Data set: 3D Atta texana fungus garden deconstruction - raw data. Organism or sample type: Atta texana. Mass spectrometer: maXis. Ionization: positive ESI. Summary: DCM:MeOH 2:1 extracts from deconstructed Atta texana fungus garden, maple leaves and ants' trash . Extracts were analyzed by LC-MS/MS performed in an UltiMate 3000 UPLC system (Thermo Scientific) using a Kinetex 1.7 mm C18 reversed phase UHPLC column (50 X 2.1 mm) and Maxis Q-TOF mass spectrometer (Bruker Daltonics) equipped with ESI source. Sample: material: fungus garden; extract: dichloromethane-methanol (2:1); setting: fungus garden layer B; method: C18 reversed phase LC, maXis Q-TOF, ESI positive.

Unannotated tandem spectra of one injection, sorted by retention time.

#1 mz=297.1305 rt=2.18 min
125.061=0.07
133.099=0.09
136.073=0.26
168.064=0.09
185.100=0.08
219.079=0.10
279.112=0.15
281.135=0.11
295.119=0.08
297.131=1.00

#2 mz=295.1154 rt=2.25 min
121.103=0.20
136.076=0.20
149.094=0.30
151.070=0.18
177.049=0.17
188.147=0.17
203.003=0.23
205.119=0.19
279.121=0.31
295.115=1.00

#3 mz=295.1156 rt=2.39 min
99.046=0.44
131.085=0.28
135.081=0.31
166.051=0.29
205.050=0.37
260.163=0.29
265.063=0.28
276.158=0.30
277.100=0.30
295.114=1.00

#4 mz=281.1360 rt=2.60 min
108.045=0.12
120.081=0.19
124.087=0.13
133.099=0.13
147.114=0.10
149.096=0.18
186.035=0.11
244.168=0.14
262.183=0.17
281.135=1.00

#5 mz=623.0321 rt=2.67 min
331.953=0.13
393.971=0.24
413.976=0.15
415.972=0.16
455.988=0.22
475.994=0.23
477.989=0.39
540.006=1.00
558.017=0.34
623.032=0.90

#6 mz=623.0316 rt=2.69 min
393.969=0.24
413.976=0.15
415.972=0.17
455.989=0.22
475.991=0.24
477.988=0.40
540.006=1.00
541.010=0.12
558.016=0.34
623.031=0.97

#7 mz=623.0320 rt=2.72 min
331.955=0.12
393.970=0.23
413.977=0.14
415.972=0.13
455.987=0.19
475.993=0.24
477.990=0.40
540.006=1.00
558.017=0.32
623.033=1.00

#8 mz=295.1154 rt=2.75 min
136.075=0.14
145.100=0.17
165.093=0.12
175.110=0.19
179.070=0.19
193.083=0.13
216.140=0.12
276.154=0.14
277.105=0.20
295.114=1.00

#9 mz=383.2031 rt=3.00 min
137.059=0.08
163.074=0.08
165.090=0.08
183.120=0.08
187.109=0.07
193.084=0.08
222.111=0.08
365.193=0.12
381.185=1.00
383.203=0.82

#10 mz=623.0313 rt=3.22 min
393.970=0.20
413.976=0.15
415.971=0.13
455.987=0.18
475.993=0.23
477.990=0.37
540.006=1.00
541.008=0.12
558.017=0.33
623.031=0.91

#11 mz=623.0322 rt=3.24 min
331.953=0.14
393.970=0.20
413.977=0.16
415.973=0.17
455.987=0.22
475.995=0.24
477.990=0.41
540.005=1.00
558.017=0.33
623.031=0.93

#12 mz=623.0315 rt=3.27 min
393.971=0.22
413.978=0.14
415.971=0.14
455.987=0.18
475.992=0.23
477.989=0.42
540.005=1.00
541.009=0.11
558.016=0.34
623.031=0.92

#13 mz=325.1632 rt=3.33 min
105.071=0.13
107.084=0.12
149.098=0.16
161.097=0.14
175.115=0.13
245.152=0.12
307.149=0.15
323.146=0.24
323.186=0.17
325.161=1.00

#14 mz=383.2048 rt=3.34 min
97.066=0.04
147.082=0.05
153.090=0.04
161.093=0.05
175.110=0.05
177.088=0.04
181.087=0.05
365.190=0.07
381.188=0.58
383.205=1.00

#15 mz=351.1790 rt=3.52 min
119.085=0.30
135.080=0.23
143.084=0.30
185.133=0.23
187.114=0.23
199.147=0.26
217.157=0.26
287.165=0.33
349.160=0.30
351.176=1.00

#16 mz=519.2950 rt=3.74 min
139.075=0.62
145.099=0.82
163.112=1.00
173.097=0.70
173.130=0.97
177.089=0.76
195.116=0.68
201.126=0.67
247.138=0.53
517.289=0.77

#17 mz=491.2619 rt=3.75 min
95.087=0.34
119.088=0.33
147.115=0.39
161.098=0.46
171.117=0.31
175.109=0.31
177.092=0.34
241.125=0.39
489.240=0.41
491.255=1.00

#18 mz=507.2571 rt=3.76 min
133.102=0.11
145.099=0.13
149.096=0.14
169.097=0.14
173.130=0.12
175.111=0.13
187.147=0.13
491.246=0.16
505.258=0.27
507.254=1.00

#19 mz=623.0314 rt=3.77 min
393.971=0.22
413.977=0.15
415.972=0.14
455.987=0.20
475.992=0.23
477.989=0.39
540.006=1.00
541.010=0.12
558.015=0.32
623.032=0.97

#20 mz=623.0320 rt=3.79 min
393.971=0.23
413.977=0.15
415.972=0.14
455.989=0.19
475.994=0.25
477.989=0.39
540.006=1.00
541.008=0.14
558.017=0.34
623.032=0.99

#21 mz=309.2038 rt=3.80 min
105.068=0.04
123.118=0.04
135.072=0.04
145.103=0.06
149.096=0.04
169.085=0.04
205.120=0.04
291.193=0.05
292.196=0.07
309.204=1.00

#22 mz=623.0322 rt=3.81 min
331.953=0.12
393.971=0.21
413.978=0.15
415.974=0.12
455.987=0.20
475.994=0.21
477.990=0.38
540.007=0.99
558.017=0.32
623.032=1.00

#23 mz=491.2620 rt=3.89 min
159.116=0.21
175.111=0.19
191.105=0.20
197.131=0.19
225.127=0.30
227.142=0.18
431.244=0.23
489.255=0.27
489.273=0.27
491.258=1.00

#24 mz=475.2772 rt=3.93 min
107.086=0.55
119.087=0.54
135.116=0.65
145.102=0.83
149.096=0.70
173.133=0.65
189.090=0.58
199.110=0.79
275.112=0.95
457.276=1.00

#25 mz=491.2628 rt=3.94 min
131.084=0.95
135.081=0.84
149.096=0.76
161.130=0.86
173.132=0.80
197.130=1.00
225.129=0.83
229.122=0.81
475.259=0.77
489.241=0.84

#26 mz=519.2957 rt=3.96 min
107.086=0.54
133.102=0.36
161.097=0.41
171.116=0.36
173.132=0.39
183.113=0.36
199.112=0.38
481.297=0.39
517.317=0.72
519.289=1.00

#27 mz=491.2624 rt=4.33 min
109.100=0.37
133.101=0.30
147.119=0.34
159.118=0.32
161.097=0.34
161.133=0.28
175.109=0.34
489.248=0.48
489.278=0.38
491.258=1.00

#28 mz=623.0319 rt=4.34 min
331.952=0.14
393.970=0.25
413.976=0.16
455.986=0.21
475.992=0.25
477.989=0.43
540.005=1.00
541.008=0.13
558.015=0.37
623.031=0.89

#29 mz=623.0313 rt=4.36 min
393.969=0.22
413.976=0.13
415.972=0.16
455.988=0.19
475.994=0.23
477.989=0.41
540.006=1.00
541.008=0.12
558.016=0.35
623.032=0.92

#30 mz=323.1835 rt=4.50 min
95.082=0.06
109.100=0.06
121.099=0.12
149.095=0.11
159.119=0.07
169.098=0.07
175.148=0.08
185.132=0.06
187.144=0.06
323.183=1.00

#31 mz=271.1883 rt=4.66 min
95.086=0.09
105.072=0.08
111.074=0.07
157.094=0.07
171.086=0.06
194.069=0.06
194.105=0.07
197.131=0.11
199.173=0.07
271.189=1.00

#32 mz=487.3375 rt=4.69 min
149.133=0.24
159.116=0.29
161.133=0.32
173.132=0.28
187.113=0.19
187.145=0.22
189.163=0.24
215.145=0.28
485.329=0.20
487.340=1.00

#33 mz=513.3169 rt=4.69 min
121.099=0.23
173.136=0.12
175.112=0.11
215.144=0.11
225.130=0.10
455.276=1.00
456.276=0.28
511.261=0.15
511.302=0.17
513.315=0.93

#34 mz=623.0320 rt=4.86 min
331.954=0.13
393.970=0.24
413.978=0.16
415.972=0.15
455.987=0.19
475.994=0.24
477.989=0.39
540.006=1.00
558.017=0.34
623.032=0.85

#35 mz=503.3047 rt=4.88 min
109.099=0.49
121.102=0.55
147.116=0.78
177.091=0.48
185.134=0.45
201.125=0.47
201.160=0.50
203.104=0.52
483.315=0.48
501.319=1.00

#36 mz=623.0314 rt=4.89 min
393.970=0.20
413.976=0.12
415.972=0.13
455.987=0.19
475.993=0.21
477.989=0.38
540.005=1.00
541.009=0.10
558.015=0.30
623.031=0.84

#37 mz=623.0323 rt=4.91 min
393.970=0.22
413.976=0.14
415.973=0.15
455.987=0.20
475.994=0.23
477.989=0.40
540.005=1.00
541.010=0.11
558.016=0.35
623.032=0.92

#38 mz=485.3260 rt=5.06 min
109.102=0.65
121.104=1.00
133.102=0.92
135.081=0.69
135.119=0.92
175.112=0.77
187.149=0.71
235.170=0.72
441.330=0.65
469.336=0.66

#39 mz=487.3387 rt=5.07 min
119.084=0.25
161.132=0.26
175.147=0.34
187.147=0.34
205.159=0.40
217.157=0.24
233.154=0.33
370.250=0.26
441.335=0.38
487.338=1.00

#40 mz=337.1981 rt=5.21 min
109.099=0.06
121.064=0.05
123.078=0.07
135.080=0.06
145.101=0.08
149.136=0.09
179.110=0.07
224.129=0.08
335.218=0.11
337.197=1.00

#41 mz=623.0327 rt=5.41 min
331.955=0.14
393.971=0.23
413.977=0.15
415.972=0.13
455.987=0.20
475.994=0.21
477.990=0.40
540.006=1.00
558.016=0.34
623.032=0.90

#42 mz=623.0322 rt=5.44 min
393.970=0.24
413.976=0.15
415.971=0.15
455.987=0.22
475.992=0.26
477.989=0.39
540.005=1.00
541.008=0.12
558.016=0.31
623.031=0.92

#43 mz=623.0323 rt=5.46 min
331.953=0.14
393.970=0.24
413.976=0.15
415.972=0.12
455.987=0.21
475.993=0.22
477.989=0.39
540.005=1.00
558.017=0.35
623.031=1.00

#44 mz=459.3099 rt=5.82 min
197.131=0.86
209.132=0.61
213.089=0.61
229.124=0.60
241.120=1.00
255.136=0.95
277.107=0.56
301.143=0.71
395.292=0.57
441.303=0.60

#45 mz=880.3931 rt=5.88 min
189.163=0.10
249.192=0.09
293.219=0.09
318.219=0.16
378.241=0.15
640.313=0.09
760.359=0.18
761.346=0.09
820.367=0.26
880.396=1.00

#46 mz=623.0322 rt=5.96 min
393.970=0.22
413.976=0.15
415.973=0.15
455.988=0.21
475.993=0.23
477.989=0.40
540.006=1.00
541.010=0.12
558.017=0.33
623.032=0.99

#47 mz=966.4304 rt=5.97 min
129.070=0.05
167.056=0.05
169.103=0.05
464.277=0.07
846.379=0.08
847.396=0.09
906.405=0.28
907.417=0.12
963.478=0.05
966.430=1.00

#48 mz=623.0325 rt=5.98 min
331.953=0.14
393.970=0.26
413.978=0.15
415.971=0.14
455.988=0.22
475.993=0.26
477.989=0.40
540.005=1.00
558.016=0.36
623.031=0.90

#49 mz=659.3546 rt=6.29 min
97.099=0.05
175.114=0.05
243.098=0.05
305.144=0.06
329.073=0.11
363.255=0.05
365.137=1.00
366.135=0.12
367.137=0.08
453.343=0.05

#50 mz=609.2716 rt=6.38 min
149.134=0.04
273.150=0.05
505.226=0.14
506.230=0.05
547.230=0.06
549.246=0.14
565.242=0.23
566.245=0.16
606.412=0.06
609.271=1.00

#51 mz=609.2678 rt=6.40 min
505.228=0.25
517.220=0.17
535.228=0.18
549.244=0.43
550.261=0.17
551.250=0.19
565.248=0.38
566.267=0.24
606.442=0.16
609.269=1.00

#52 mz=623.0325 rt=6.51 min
393.970=0.24
413.975=0.14
415.972=0.15
455.987=0.21
475.994=0.23
477.989=0.40
540.006=0.96
541.007=0.13
558.016=0.33
623.032=1.00

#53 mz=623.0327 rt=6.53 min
331.954=0.13
393.970=0.22
413.977=0.15
455.986=0.24
475.993=0.27
477.988=0.35
540.005=1.00
541.008=0.11
558.015=0.33
623.030=0.98

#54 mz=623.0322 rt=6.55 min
393.971=0.21
413.978=0.15
415.974=0.17
455.988=0.20
475.993=0.25
477.989=0.40
540.006=0.97
541.009=0.11
558.016=0.34
623.033=1.00

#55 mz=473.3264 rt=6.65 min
109.101=0.13
119.091=0.19
123.117=0.14
147.118=0.27
163.151=0.15
175.150=0.17
187.146=0.15
189.162=0.25
440.355=0.18
473.329=1.00

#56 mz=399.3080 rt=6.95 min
95.087=0.04
107.082=0.04
121.103=0.05
187.148=0.04
201.160=0.03
285.106=0.07
324.195=0.03
335.297=0.03
397.238=0.20
399.308=1.00

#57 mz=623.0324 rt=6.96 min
393.972=0.29
413.977=0.15
415.971=0.15
455.987=0.23
475.993=0.21
477.989=0.40
540.006=1.00
541.007=0.13
558.016=0.36
623.031=0.95

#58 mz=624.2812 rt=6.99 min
477.988=0.06
501.230=0.05
530.254=0.07
540.006=0.15
546.250=0.07
547.254=0.07
558.016=0.05
606.270=0.22
607.274=0.09
622.028=1.00

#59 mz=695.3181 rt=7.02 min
184.071=0.05
575.264=0.07
635.288=1.00
636.288=0.35
637.294=0.11

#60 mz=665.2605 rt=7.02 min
211.092=0.12
311.252=0.10
605.238=0.18
607.252=0.17
608.263=0.10
622.030=1.00
637.262=0.18
663.412=0.15
663.463=0.23
665.264=0.58

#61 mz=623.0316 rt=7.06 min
393.971=0.23
413.978=0.14
415.974=0.14
455.987=0.23
475.993=0.24
477.990=0.40
540.006=1.00
541.011=0.12
558.017=0.34
623.032=0.88

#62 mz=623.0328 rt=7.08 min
331.953=0.10
393.970=0.18
415.973=0.12
455.987=0.21
475.993=0.18
477.989=0.34
540.006=0.89
541.011=0.09
558.016=0.30
623.031=1.00

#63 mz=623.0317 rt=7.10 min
331.954=0.12
393.972=0.22
413.977=0.12
455.987=0.18
475.993=0.20
477.988=0.39
540.005=0.88
541.008=0.14
558.017=0.35
623.031=1.00

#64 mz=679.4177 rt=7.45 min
137.133=0.03
159.116=0.03
184.075=0.13
205.117=0.03
219.095=0.03
325.190=0.04
416.173=0.02
676.467=0.03
677.409=0.03
679.419=1.00

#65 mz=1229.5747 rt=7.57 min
593.275=1.00
594.278=0.42
595.278=0.05
639.276=0.17
640.284=0.07

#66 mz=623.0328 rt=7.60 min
393.970=0.23
413.978=0.12
415.973=0.12
455.989=0.21
475.996=0.24
477.990=0.39
540.007=0.97
541.011=0.11
558.018=0.31
623.034=1.00

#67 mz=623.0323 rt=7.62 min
393.972=0.21
413.976=0.16
415.973=0.13
455.987=0.21
475.994=0.21
477.988=0.34
540.005=0.94
541.007=0.11
558.016=0.31
623.031=1.00

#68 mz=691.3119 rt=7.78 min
460.224=0.03
461.238=0.03
533.254=0.07
592.268=0.04
593.277=0.15
594.274=0.04
631.289=0.18
632.294=0.06
689.303=0.03
691.313=1.00

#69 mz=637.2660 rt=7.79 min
477.227=0.12
491.206=0.39
550.259=0.77
551.258=0.30
575.260=0.22
576.266=0.11
577.256=0.13
578.246=0.10
635.284=1.00
637.267=0.44

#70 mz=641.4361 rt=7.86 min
552.273=0.14
561.247=0.10
563.373=0.13
579.257=0.15
580.263=0.10
607.254=0.27
621.273=0.23
622.264=0.14
639.283=1.00
641.435=0.19

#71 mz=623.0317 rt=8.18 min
393.970=0.22
413.977=0.11
415.972=0.11
455.987=0.19
475.992=0.23
477.989=0.35
540.006=1.00
541.008=0.10
558.017=0.30
623.031=0.99

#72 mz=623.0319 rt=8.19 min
331.954=0.12
393.970=0.25
413.976=0.16
415.973=0.13
455.988=0.19
475.994=0.24
477.990=0.43
540.006=1.00
558.016=0.29
623.033=0.97

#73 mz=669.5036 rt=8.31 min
216.135=0.22
234.146=0.43
262.144=0.45
280.154=1.00
281.158=0.25
284.149=0.42
298.167=0.71
335.199=0.37
421.348=0.34
622.036=0.50

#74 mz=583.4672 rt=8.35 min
190.122=0.37
208.136=0.31
218.117=0.29
234.110=0.26
236.128=1.00
252.123=0.53
254.139=0.77
255.140=0.21
278.178=0.16
568.458=0.16

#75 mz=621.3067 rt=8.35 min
393.970=0.19
415.972=0.14
455.988=0.21
475.995=0.23
477.991=0.37
540.006=1.00
558.019=0.31
561.287=0.38
562.288=0.14
621.307=0.98

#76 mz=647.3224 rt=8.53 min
235.132=0.13
459.224=0.12
460.222=0.10
533.254=0.24
587.304=0.14
592.269=0.34
593.275=0.36
594.273=0.10
645.492=0.20
647.323=1.00

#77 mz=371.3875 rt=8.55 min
95.089=0.09
97.102=1.00
109.099=0.12
111.119=0.32
123.119=0.06
125.133=0.13
192.177=0.07

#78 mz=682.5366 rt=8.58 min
223.143=0.81
269.151=0.65
335.198=0.38
353.209=0.46
381.273=0.59
423.285=0.64
465.330=0.76
577.455=1.00
578.465=0.41
637.481=0.38

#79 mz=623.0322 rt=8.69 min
393.971=0.20
413.978=0.16
415.972=0.13
455.989=0.16
475.994=0.20
477.990=0.37
540.007=0.94
541.008=0.12
558.017=0.33
623.032=1.00

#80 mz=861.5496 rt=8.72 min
163.112=0.10
415.176=1.00
416.177=0.24
471.238=0.80
472.241=0.23
527.300=0.77
528.304=0.26
563.227=0.18
581.239=0.12
619.290=0.14

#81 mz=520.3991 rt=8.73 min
149.095=0.09
190.122=0.13
191.106=0.23
232.132=0.13
250.144=1.00
251.146=0.16
278.139=0.20
296.149=0.21
408.273=0.12
520.398=0.19

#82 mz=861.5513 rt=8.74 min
163.113=0.19
267.120=0.13
415.176=1.00
416.180=0.27
471.240=0.87
472.238=0.19
527.302=0.86
528.302=0.21
563.224=0.17
861.556=0.12

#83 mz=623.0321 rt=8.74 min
331.954=0.13
393.970=0.25
413.977=0.12
415.973=0.12
455.988=0.21
475.994=0.23
477.990=0.44
540.006=0.97
558.018=0.33
623.033=1.00

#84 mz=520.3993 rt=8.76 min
149.096=0.12
181.127=0.06
190.124=0.15
191.108=0.19
232.133=0.12
250.143=1.00
251.149=0.07
296.147=0.15
408.273=0.14
520.401=0.16

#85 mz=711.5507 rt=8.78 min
244.132=0.15
259.242=0.08
276.269=0.65
277.271=0.09
280.153=0.12
290.139=0.14
308.149=1.00
309.151=0.12
326.159=0.09
711.552=0.10

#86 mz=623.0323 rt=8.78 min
331.953=0.11
393.970=0.20
413.978=0.12
415.972=0.13
455.987=0.17
475.991=0.22
477.988=0.37
540.007=0.96
558.018=0.32
623.032=1.00

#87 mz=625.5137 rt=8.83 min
262.109=0.05
264.123=0.13
393.970=0.05
475.992=0.04
477.989=0.07
540.007=0.14
541.008=0.05
558.021=0.04
622.030=1.00
623.031=0.32

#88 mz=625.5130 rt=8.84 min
189.165=0.04
264.123=0.10
477.988=0.06
540.005=0.15
541.008=0.05
558.018=0.05
622.029=1.00
623.031=0.34

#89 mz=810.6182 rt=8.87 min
184.074=0.34
305.152=0.56
323.162=0.51
379.224=0.45
435.286=1.00
491.350=0.38
551.372=0.40
593.419=0.38
705.545=0.70
706.544=0.42

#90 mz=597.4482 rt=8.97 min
177.089=0.03
193.085=0.06
203.106=0.02
245.085=0.03
411.360=0.47
412.364=0.13
443.350=0.04
487.375=0.07
594.281=0.02
597.448=1.00

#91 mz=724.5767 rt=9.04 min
259.240=0.14
276.268=1.00
277.271=0.33
335.197=0.64
391.258=0.20
465.331=0.36
544.501=0.14
679.517=0.21
721.484=0.12
722.508=0.14

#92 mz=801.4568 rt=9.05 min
533.254=0.44
534.255=0.12
592.268=0.36
593.275=1.00
594.277=0.32
595.281=0.06
801.457=0.54

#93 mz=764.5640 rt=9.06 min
121.104=0.10
135.082=0.11
155.070=0.11
184.073=0.26
205.158=0.12
485.255=0.17
486.146=0.10
541.314=0.13
705.541=0.13
764.557=1.00

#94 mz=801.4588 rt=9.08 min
184.071=0.18
283.118=0.26
492.175=0.87
493.178=0.18
533.250=0.59
534.256=0.19
592.271=0.46
593.272=1.00
594.282=0.28
801.453=0.65

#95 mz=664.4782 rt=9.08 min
278.141=0.14
324.143=0.16
334.205=0.14
380.205=0.21
440.226=0.21
492.337=0.20
552.352=0.67
553.350=0.19
622.031=0.14
664.477=1.00

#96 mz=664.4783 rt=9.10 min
216.139=0.22
278.137=0.26
336.220=0.21
380.204=0.32
440.225=0.32
492.324=0.22
552.353=0.99
622.030=0.40
662.488=0.41
664.479=1.00

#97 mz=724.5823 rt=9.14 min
279.132=0.27
335.197=0.41
353.208=0.27
391.258=1.00
392.264=0.23
465.332=0.61
466.335=0.23
521.396=0.32
595.467=0.26
679.526=0.33

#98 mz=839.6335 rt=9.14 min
316.157=0.15
334.163=0.22
360.147=0.17
362.159=1.00
380.169=0.44
381.174=0.18
436.233=0.44
492.290=0.17
563.228=0.36
619.295=0.15

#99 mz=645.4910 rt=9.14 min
177.088=1.00
178.091=0.10
190.122=0.07
193.119=0.35
265.178=0.18
286.144=0.12
309.202=0.14
337.235=0.19
338.236=0.07
378.224=0.10

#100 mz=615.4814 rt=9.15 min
177.089=1.00
178.092=0.07
193.119=0.44
209.153=0.04
309.204=0.13
337.235=0.19
469.350=0.10
